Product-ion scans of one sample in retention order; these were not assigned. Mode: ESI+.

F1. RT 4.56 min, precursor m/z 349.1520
mz|Relative intensity
332.2655|18
305.1510|15
292.1985|100
292.1846|23
287.1672|16
268.1888|15
268.1082|12
267.1723|15
267.1564|33
261.1588|66
261.1336|32
250.1423|36
247.0250|13
232.1366|24
231.0990|18
228.1002|29
226.0855|12
223.0875|13
221.0762|16
218.0223|16
214.1320|18
206.1140|16
205.0911|17
205.0795|20
204.1153|18
189.0447|13
168.0787|18
163.1336|14
163.0787|24
160.9899|14
157.0685|21
147.1267|12
129.1111|19
123.0860|20
119.0968|27
94.0788|18

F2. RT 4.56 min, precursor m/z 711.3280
mz|Relative intensity
694.5154|41
694.4932|19
694.4642|19
693.4935|100
693.3415|16
675.4765|26
670.2382|19
653.3331|30
634.3170|15
564.3668|17
549.1840|16
498.9585|18
471.3524|24
468.3074|16
401.1849|16
358.2870|23
357.2860|19
249.1085|17
228.1602|16

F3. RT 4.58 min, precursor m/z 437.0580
mz|Relative intensity
419.2554|39
398.1011|29
365.0814|39
356.1143|64
355.2052|38
353.1213|29
347.0220|32
339.1537|44
337.1258|28
336.1753|45
329.0015|29
319.1726|29
318.1638|27
301.2441|31
296.0507|50
294.1355|37
279.0233|62
278.9994|33
263.0185|56
262.1077|37
246.0340|27
233.0453|29
232.1081|41
230.0457|39
229.0550|60
207.0697|88
207.0597|70
204.9917|35
204.9788|100
184.1149|26
175.0871|32
165.1089|26
160.9962|80
149.0233|26
121.1049|33
115.0514|32

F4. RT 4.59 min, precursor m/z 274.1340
mz|Relative intensity
180.1022|4
170.1194|12
156.0642|3
116.0347|17
98.0236|100
88.0392|3
87.0436|3
83.0855|14

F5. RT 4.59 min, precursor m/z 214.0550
mz|Relative intensity
187.0947|7
186.0919|94
172.0802|4
171.1059|14
171.0954|7
170.0971|100
169.0906|4
168.0803|18
167.0816|3
158.0993|6
143.0729|4
136.0473|7
136.0377|8
128.0683|4
128.0624|12
127.0580|12
117.0683|4
108.0450|13
104.0526|9
92.0567|3
92.0489|14
90.9071|3

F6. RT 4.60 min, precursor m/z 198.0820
mz|Relative intensity
184.1317|8
183.0998|8
183.0835|7
182.0939|22
181.0393|6
180.0829|6
171.0811|9
168.0999|7
157.1055|11
156.1028|6
156.0808|15
154.0674|7
151.0571|6
143.0916|17
138.9688|7
127.0485|7
126.0321|7
116.9706|6
116.0415|18
116.0332|99
115.0616|11
112.0385|7
109.9931|22
107.0181|8
100.0102|13
99.0095|100
98.0223|25
96.0832|8
84.0690|6
83.0914|13
83.0841|11
81.9625|9
71.0145|9
70.0310|22
70.0248|10
55.0577|6

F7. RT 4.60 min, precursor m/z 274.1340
mz|Relative intensity
198.1129|5
170.1177|10
156.0695|8
152.1124|4
128.0721|3
116.0397|4
116.0324|11
99.0262|3
98.0241|100
87.0416|4
83.0858|22

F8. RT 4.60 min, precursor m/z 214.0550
mz|Relative intensity
187.0962|12
186.0912|100
171.0990|11
170.0968|63
169.0905|8
168.0824|16
167.0711|4
158.0955|8
154.0700|3
137.0477|5
136.0435|6
136.0342|3
128.0648|6
127.0547|6
117.0706|4
108.0485|17
105.0292|4
104.0501|7
92.0475|10

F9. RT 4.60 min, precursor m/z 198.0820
mz|Relative intensity
196.1228|6
182.0954|19
181.1541|4
172.0847|5
172.0733|11
158.0906|3
156.0945|4
156.0791|10
155.0816|4
153.0651|6
141.0698|4
130.0744|7
128.0636|13
116.9775|9
116.0350|77
115.0607|3
109.9996|5
100.0103|3
99.0097|100
98.0250|18
98.0168|7
83.0857|24
78.0357|3
74.9357|4
72.9872|4
70.0250|6
55.0563|12
53.0013|11

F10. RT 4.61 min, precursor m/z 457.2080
mz|Relative intensity
439.2531|40
400.1926|59
399.0587|31
392.1306|31
376.1405|37
358.0598|35
354.2079|49
307.1361|32
278.0507|41
274.1134|37
263.0420|40
258.0418|31
235.0677|44
229.1024|35
228.0909|42
220.1002|33
215.1599|32
208.1583|35
207.0684|60
190.0636|31
186.1484|39
185.0740|35
184.0803|100
180.9516|34
174.1503|31
165.1156|32
150.0276|42
149.0275|59
133.0920|97
130.0854|33
125.0988|39
110.0621|33
99.0788|34
95.0479|45
87.0456|69
81.0379|41

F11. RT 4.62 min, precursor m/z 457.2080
mz|Relative intensity
439.1893|24
413.1265|23
382.1932|25
358.1260|18
354.2051|15
352.0313|16
337.1428|44
330.0370|17
269.1255|14
268.1266|29
268.0686|30
267.1422|14
258.0905|24
241.1488|14
238.1489|15
228.0284|17
227.0795|16
221.1194|21
215.0644|40
207.0660|27
205.0576|24
203.1276|23
199.0869|20
184.0769|100
181.1189|17
174.1447|19
166.0918|17
165.1279|19
155.0745|22
147.0692|22
137.0924|19
133.0842|33
115.1027|15
114.0884|29
112.1203|19
89.0568|29

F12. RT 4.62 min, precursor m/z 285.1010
mz|Relative intensity
271.1269|19
271.0630|26
270.0524|100
267.1324|22
267.1065|9
258.0464|14
245.0493|14
242.1447|23
240.1977|11
240.0968|9
223.0856|10
222.1185|11
214.0634|13
212.1342|26
212.0528|10
203.0826|16
202.1284|12
188.0064|11
185.0740|56
168.0581|12
167.0420|14
161.0908|14
153.0169|18
146.0689|13
144.0842|12
135.1024|11
133.1029|17
131.0292|17
130.0366|8
123.0162|15
117.0749|10
115.0563|9
112.1169|8
110.0686|13
103.0504|16
103.0368|9

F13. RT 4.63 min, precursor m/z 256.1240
mz|Relative intensity
239.0954|6
238.1528|8
227.0919|7
223.9472|7
215.1593|8
215.0784|6
200.0817|10
183.0677|10
180.1036|8
170.1199|6
159.0999|5
159.0908|6
157.0935|5
156.1352|27
156.0727|5
152.1068|6
145.1030|6
145.0801|5
143.1222|5
139.0480|5
128.0353|5
120.0965|6
118.0603|5
116.0383|18
114.0550|5
111.0479|5
111.0434|8
98.0605|7
98.0238|100
83.0808|17
82.0687|10
81.0765|6
81.0720|7
80.0140|9
69.0709|7
55.0584|5

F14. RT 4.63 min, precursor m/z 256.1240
mz|Relative intensity
238.1524|9
224.1155|25
202.0534|23
199.1547|13
199.0524|9
185.0695|9
183.0932|30
183.0261|10
182.0781|11
174.1662|10
174.1488|11
174.0913|16
170.1159|11
157.1388|14
156.1396|100
135.0883|10
125.0885|12
121.0995|9
116.0413|9
116.0335|13
114.0406|14
111.0438|9
105.0366|16
99.0118|9
98.1041|15
98.0590|8
98.0274|72
98.0212|55
95.0483|12
93.0665|13
88.0436|10
83.0896|39
83.0533|16
81.0703|9
72.0485|9
70.0279|13

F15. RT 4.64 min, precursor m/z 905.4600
mz|Relative intensity
905.4579|100
884.7872|1
883.3234|1
870.9662|1
869.9175|1
832.8287|1
827.5830|1
821.3802|1
805.9147|1
798.9216|1
788.2208|1
780.2075|1
763.5550|1
743.8398|1
668.7005|1
659.1212|1
631.2086|1
591.2015|1
437.0768|1
431.2236|1
365.0251|1
360.0783|1
247.1001|1

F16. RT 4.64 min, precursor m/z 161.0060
mz|Relative intensity
143.0643|5
133.0826|4
132.0599|5
118.0700|3
117.0733|12
115.0542|100
105.0698|7
102.0474|3
92.0561|8
91.0664|4
91.0544|12
79.0565|4

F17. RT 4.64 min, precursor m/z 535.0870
mz|Relative intensity
449.1086|16
288.0687|3
288.0564|7
287.0544|100

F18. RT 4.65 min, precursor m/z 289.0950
mz|Relative intensity
272.2043|6
265.0717|4
249.1041|5
233.1681|4
231.0849|21
220.0585|4
219.1089|4
211.0923|4
208.1400|5
207.0671|5
207.0572|7
207.0464|7
204.0540|4
191.1169|6
190.1268|5
190.0555|7
189.0500|52
188.1140|7
184.1194|7
173.0394|6
172.0712|7
161.0976|4
158.0938|4
156.0651|11
156.0393|5
155.0336|100
151.0312|8
149.0222|4
146.0962|7
146.0164|4
145.0160|4
140.0389|5
136.0431|5
85.0257|4
83.0697|39
77.0393|7

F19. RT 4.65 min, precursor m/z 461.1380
mz|Relative intensity
444.3250|10
443.1657|14
430.1331|9
379.1950|11
371.0327|11
364.2470|20
358.1168|17
357.1205|60
351.1746|8
322.1531|8
308.2186|9
301.0582|8
290.2161|12
287.1132|36
270.1472|9
269.1168|13
269.1027|76
255.0838|9
249.1602|8
243.1320|10
234.1142|9
230.1075|8
230.0735|8
229.0794|27
229.0682|100
215.0496|39
212.2164|10
208.1412|9
207.0675|13
204.0764|11
186.1183|8
179.0385|33
179.0292|34
172.0707|11
171.0612|9
153.0936|10

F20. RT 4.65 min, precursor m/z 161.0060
mz|Relative intensity
147.0683|11
145.0797|16
143.0618|11
143.0497|57
133.1027|11
133.0535|7
132.0790|6
129.0674|6
128.0661|7
127.0563|9
119.9972|14
119.0899|5
119.0847|6
118.0624|8
117.0723|14
117.0605|8
116.0463|7
115.0585|100
115.0512|57
114.0537|8
106.0706|7
106.0618|10
105.0671|10
104.0590|11
103.0613|7
103.0556|5
93.0690|11
92.0662|5
91.0615|25
91.0522|5
89.0397|37
79.0538|7
77.0413|22
77.0370|7
65.0430|14
51.0223|6

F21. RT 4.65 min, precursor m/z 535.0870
mz|Relative intensity
450.1156|5
449.1079|19
288.0606|11
287.0548|100

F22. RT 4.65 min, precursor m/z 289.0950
mz|Relative intensity
259.0702|26
248.1764|8
233.1473|15
232.0807|8
231.0860|85
229.1716|8
208.1313|29
207.0608|62
204.9801|9
201.1148|10
190.1092|14
190.0806|8
189.0459|75
188.0787|15
185.0723|8
175.1101|12
174.0588|12
173.0545|9
173.0468|28
173.0381|19
163.0247|14
160.0427|13
155.0384|100
155.0306|94
153.0210|9
151.0350|11
149.0337|18
147.1306|11
144.0574|8
133.1039|12
130.0276|10
124.0582|8
123.0667|8
109.0372|19
99.0450|9
83.0697|68

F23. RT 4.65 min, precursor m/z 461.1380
mz|Relative intensity
451.1816|8
444.2146|13
415.2076|14
404.1744|11
390.2159|9
389.8130|20
386.6796|10
364.2473|15
358.1345|15
357.1192|66
313.1284|11
308.2347|8
301.0754|15
293.2091|9
290.2126|9
287.1089|8
279.2193|18
269.1149|12
269.1019|47
255.0464|10
238.1062|9
235.1721|7
230.0737|16
229.0788|39
229.0689|100
215.0542|19
198.0338|9
193.0456|12
186.1336|12
185.1256|8
179.0303|18
171.0655|27
162.0509|11
157.0471|13
149.0213|20
114.0938|9

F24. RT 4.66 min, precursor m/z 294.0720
mz|Relative intensity
247.0457|15
230.0349|7
221.0728|7
204.9795|8
204.0658|11
203.0576|64
194.1228|13
188.9995|11
188.0559|7
171.1307|9
167.0490|7
161.0116|9
161.0000|8
160.0146|20
160.0062|36
159.0682|16
150.0307|8
150.0205|13
149.0574|7
149.0231|81
146.0145|17
145.0234|28
145.0137|100
140.0692|8
124.0253|27
121.0261|12
120.0786|8
117.0243|10
116.0218|14
116.0116|8
115.0213|76
99.0288|33
97.0123|11
87.0028|9
84.0487|8
83.0595|7

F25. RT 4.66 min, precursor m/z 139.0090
mz|Relative intensity
122.0333|15
121.0278|100
99.0463|7
94.0364|11
94.0321|4
93.0332|62
80.9731|4
77.0482|4
77.0423|4
66.0395|5
65.0378|87

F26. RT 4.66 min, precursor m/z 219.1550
mz|Relative intensity
201.0768|10
201.0368|9
190.0260|5
186.1298|6
178.0816|5
177.0727|6
177.0660|6
174.0929|14
174.0668|5
172.1107|6
149.0301|9
147.0864|7
143.0718|10
137.1077|26
137.0381|6
137.0276|6
135.1009|9
129.0725|6
128.0618|11
128.0479|6
123.0435|5
120.0817|100
118.0670|5
117.0380|5
115.0581|12
115.0510|8
106.0762|9
105.0727|20
93.9912|11
92.0606|15
91.0574|11
91.0525|10
81.0639|5
79.0554|12
77.0399|11
69.0361|19

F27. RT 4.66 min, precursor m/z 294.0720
mz|Relative intensity
278.1367|9
249.0395|6
247.0977|6
247.0482|12
230.0756|6
223.1274|6
219.0720|8
214.0847|6
204.0622|12
203.0534|59
190.0110|6
189.0064|9
161.0070|9
160.0070|31
157.0651|8
149.0245|83
147.0122|18
146.0156|14
145.0153|100
144.0394|7
125.1270|6
125.0647|6
124.0258|21
117.0170|9
116.0193|8
115.0215|86
114.9708|6
102.9992|6
101.0104|14
101.0054|9
101.0017|5
100.0379|10
99.0312|24
98.0199|6
91.0544|6
85.9999|10

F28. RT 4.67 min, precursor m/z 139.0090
mz|Relative intensity
123.0480|6
121.0354|50
121.0266|88
115.0578|9
113.0421|25
109.0831|7
99.0085|14
97.0319|5
94.0617|5
94.0333|10
93.0472|14
93.0375|56
93.0322|54
93.0031|5
91.0516|7
80.9733|11
80.9481|13
79.9521|5
70.9881|6
65.0422|100
65.0362|26
56.9708|8

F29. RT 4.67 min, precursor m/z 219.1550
mz|Relative intensity
203.0918|8
202.1243|7
201.0386|6
191.0830|11
190.1601|5
190.0775|10
189.0599|6
178.1295|6
176.1121|12
173.0985|8
161.0719|6
160.1096|9
159.1085|8
147.1053|6
142.0871|12
141.0115|8
138.0866|5
137.1136|10
136.9376|6
136.1068|6
134.0653|8
133.0873|5
133.0605|21
131.0683|5
128.0633|5
121.0937|8
121.0758|9
120.0794|100
118.0659|6
115.0559|14
107.0734|7
106.0774|6
105.0748|12
103.0560|12
94.0386|6
93.0745|12

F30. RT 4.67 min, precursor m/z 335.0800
mz|Relative intensity
335.0837|10
300.2063|5
290.0541|7
272.1398|11
255.0592|5
253.1562|17
236.0465|6
235.1570|5
232.1802|6
232.1014|10
229.1128|5
223.1869|5
220.1119|5
218.1102|9
216.0535|5
215.0642|28
215.0520|100
212.0271|6
208.0576|7
205.0872|5
203.9572|9
199.1122|6
195.1418|8
189.0475|8
175.0943|9
173.0968|6
159.0818|16
149.0323|14
146.0644|6
145.1007|7
144.9955|7
136.1156|8
135.0454|6
115.0144|9
107.0556|6
80.0553|6

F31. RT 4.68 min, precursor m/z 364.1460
mz|Relative intensity
307.1549|3
207.0665|46
201.1525|3
150.0262|5
149.0239|100
121.0337|4

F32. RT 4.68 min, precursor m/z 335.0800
mz|Relative intensity
318.2199|7
318.0776|8
290.2263|7
274.1460|7
258.1879|7
253.1564|10
248.0842|7
238.1363|10
235.1535|12
234.1424|8
230.0393|8
227.1191|19
219.0954|20
218.0472|8
215.0541|100
212.0534|14
211.1613|9
210.1357|7
208.0656|12
207.0746|10
188.1172|11
162.0536|9
159.1194|9
154.0900|12
149.1069|7
147.1176|8
143.0311|7
137.0992|10
131.0907|8
131.0511|7
120.0778|9
103.0598|15
102.0520|7
98.0936|14
93.0688|9
91.0568|9

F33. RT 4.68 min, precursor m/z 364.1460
mz|Relative intensity
347.1829|8
208.0733|6
207.0667|57
150.0259|6
149.0240|100
112.1140|6

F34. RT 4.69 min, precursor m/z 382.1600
mz|Relative intensity
365.2698|14
365.2537|11
364.2487|100
346.2460|8
335.1036|8
303.0511|10
301.0902|8
300.1241|40
300.0943|7
300.0790|14
290.2077|8
282.1190|22
244.1050|7
236.1647|13
223.1434|14
220.9528|16
207.1421|6
201.1280|7
178.1192|9
176.9644|8
164.1238|10
159.1172|13
155.1103|6
150.0275|8
149.0363|8
149.0300|13
149.0209|14
113.9805|8
112.1123|9
112.0738|8
111.0428|10
101.1143|9
100.1117|48
98.1002|6
94.0397|7
83.0850|7

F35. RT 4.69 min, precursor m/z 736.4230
mz|Relative intensity
736.4230|43
720.4041|64
719.4222|80
719.3948|78
718.1912|8
713.9096|11
642.2778|10
499.2917|9
469.2821|11
419.2294|12
393.2042|17
375.2070|15
349.1769|9
347.1764|12
332.1859|8
309.1969|8
305.1803|8
305.1565|18
283.1293|8
243.1231|21
232.1024|9
221.1525|13
221.1365|12
219.1192|10
177.1109|25
175.0938|16
155.0688|28
134.0864|10
133.0943|20
133.0844|100
131.0670|16
111.0487|18
99.0446|9
89.0665|9
89.0615|18
89.0551|15

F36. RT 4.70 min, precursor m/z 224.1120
mz|Relative intensity
220.1212|10
208.1151|8
207.1131|6
197.1183|9
196.1145|89
193.1096|8
192.0834|6
183.1098|20
182.0941|5
182.0843|12
181.0912|20
179.0864|22
165.0793|6
165.0215|6
163.0431|7
153.0746|8
152.0967|6
149.0321|6
146.0969|7
137.9628|11
134.0385|10
133.1121|10
132.0810|10
129.0638|15
127.0520|9
124.8919|9
123.0811|10
120.0822|6
117.0555|6
101.9476|10
97.9706|100
96.9374|9
95.9622|6
93.0654|6
92.9690|7
81.0390|9

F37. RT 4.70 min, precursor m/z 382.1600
mz|Relative intensity
365.2562|24
364.2490|100
337.0932|5
311.7036|7
306.2203|5
303.0532|7
300.1909|6
300.1206|11
295.1180|5
282.1690|6
265.1709|5
264.1680|8
252.0114|4
247.9861|5
246.1595|5
246.1475|8
234.0111|5
222.1599|5
220.9597|10
220.9433|5
208.1659|4
207.0657|5
196.1153|4
180.1021|5
176.9685|7
150.0343|7
149.0230|17
144.0874|12
139.0744|6
133.1022|6
130.9836|11
112.1089|8
100.1123|32
83.0872|8
83.0828|7
70.9646|5

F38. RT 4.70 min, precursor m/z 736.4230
mz|Relative intensity
736.4318|42
720.4117|37
719.4070|100
675.3737|8
648.1922|6
631.3456|6
619.3179|6
576.3306|11
554.3549|6
528.1546|6
507.1316|10
481.2622|5
442.1573|11
331.1831|6
324.0987|8
305.1636|23
287.1454|11
261.1342|17
243.1188|5
239.1537|9
221.1418|10
218.1141|5
217.1131|13
199.0986|10
195.1246|10
177.1211|10
177.1086|27
155.0742|25
155.0648|10
133.0977|13
133.0891|53
125.0547|5
111.0463|11
89.0678|7
89.0583|23
87.0416|8

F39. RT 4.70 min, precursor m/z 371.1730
mz|Relative intensity
349.1820|13
290.1909|14
289.1235|38
273.0837|29
273.0686|16
260.9580|13
242.1518|20
240.0790|23
235.1297|22
229.1398|13
219.1535|19
208.0802|14
200.1193|16
198.1479|18
189.0899|13
180.1413|17
149.0226|37
147.0634|24
147.0523|32
146.0646|100
146.0561|34
136.0777|27
133.1004|14
130.0858|14
129.0953|14
128.0778|31
128.0707|16
119.0861|14
118.0654|91
117.0584|13
114.0597|14
111.0994|23
93.0742|37
91.0541|18
84.0796|33
72.0868|17

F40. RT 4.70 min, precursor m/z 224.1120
mz|Relative intensity
222.1226|28
209.1316|13
207.0733|11
196.1144|63
196.1069|18
195.1004|11
183.1089|40
182.1048|13
181.1244|12
181.0831|10
178.1178|11
171.1087|18
167.0818|10
165.1026|11
165.0239|43
153.0961|11
150.0588|12
147.0124|40
146.0752|11
146.0567|12
131.0755|10
124.8992|24
124.8927|9
123.0923|16
118.0629|10
109.0664|9
105.0335|9
101.9473|9
97.9697|100
97.9399|11
96.9453|11
96.0484|9
72.0412|12
71.9573|19
69.0451|13
68.0500|10

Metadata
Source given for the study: cover crops
Preparation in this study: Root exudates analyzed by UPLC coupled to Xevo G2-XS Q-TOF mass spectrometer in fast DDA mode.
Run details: material: root exudate
Dataset: CoverCrop RootExudates LCMS/MS DDA
Tags: cover crops
